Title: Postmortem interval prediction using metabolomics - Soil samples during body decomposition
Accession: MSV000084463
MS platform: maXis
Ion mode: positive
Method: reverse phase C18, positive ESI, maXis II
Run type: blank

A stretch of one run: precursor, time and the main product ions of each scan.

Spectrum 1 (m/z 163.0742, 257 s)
105.034 (66), 163.075 (100)

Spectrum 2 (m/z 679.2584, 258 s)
163.080 (1), 243.103 (2), 337.104 (53), 338.057 (3), 338.109 (13), 339.121 (2), 339.182 (1), 364.339 (1), 364.994 (1), 365.029 (2), 365.135 (100), 365.971 (2), 366.138 (28), 367.140 (5)

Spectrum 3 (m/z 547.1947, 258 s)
180.928 (2), 231.064 (2), 233.075 (23), 299.931 (2), 308.207 (2), 337.001 (2), 337.103 (100), 337.200 (2), 338.108 (28), 339.111 (2), 365.141 (2), 378.132 (2), 487.170 (2), 489.057 (2)

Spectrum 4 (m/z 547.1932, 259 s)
113.953 (1), 133.972 (2), 155.976 (2), 223.128 (2), 233.069 (11), 234.076 (3), 303.157 (2), 337.011 (2), 337.104 (100), 338.110 (21), 339.114 (3), 357.226 (1), 407.037 (2), 545.231 (1)

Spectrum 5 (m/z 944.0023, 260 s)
177.100 (17), 337.111 (10), 338.121 (15), 406.997 (10), 454.968 (18), 539.028 (11), 561.192 (17), 661.411 (10), 710.807 (11), 858.498 (15), 902.782 (13), 926.257 (10), 942.199 (11), 943.995 (100)

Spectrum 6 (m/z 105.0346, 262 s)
105.016 (55), 105.033 (100), 105.071 (19), 105.462 (4)

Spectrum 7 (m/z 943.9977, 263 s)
186.043 (13), 193.120 (11), 233.075 (12), 316.173 (10), 365.137 (11), 374.991 (11), 385.016 (10), 413.243 (11), 433.879 (13), 436.913 (17), 528.070 (12), 659.175 (12), 932.154 (11), 943.994 (100)

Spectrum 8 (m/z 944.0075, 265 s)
147.123 (12), 162.926 (25), 223.140 (18), 337.102 (17), 365.088 (15), 424.516 (22), 431.079 (17), 526.016 (22), 605.189 (16), 609.195 (13), 663.321 (14), 676.855 (22), 802.981 (17), 944.014 (100)

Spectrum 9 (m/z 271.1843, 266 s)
162.051 (15), 205.081 (16), 229.215 (10), 246.034 (10), 251.952 (16), 253.189 (10), 255.239 (16), 261.144 (5), 271.184 (100)

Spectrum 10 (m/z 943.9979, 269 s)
107.055 (12), 217.145 (13), 225.105 (8), 293.129 (9), 365.106 (12), 367.011 (8), 401.197 (10), 458.948 (10), 581.280 (9), 581.981 (8), 640.320 (14), 661.194 (9), 695.341 (10), 943.995 (100)

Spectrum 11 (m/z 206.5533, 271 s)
84.957 (4), 105.035 (100), 106.027 (29), 143.976 (18), 197.010 (22)

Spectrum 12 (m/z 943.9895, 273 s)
217.083 (6), 233.076 (7), 271.036 (10), 356.791 (7), 365.084 (7), 366.097 (8), 373.041 (8), 419.047 (6), 448.976 (6), 630.887 (5), 663.335 (5), 663.357 (8), 774.475 (8), 943.990 (100)
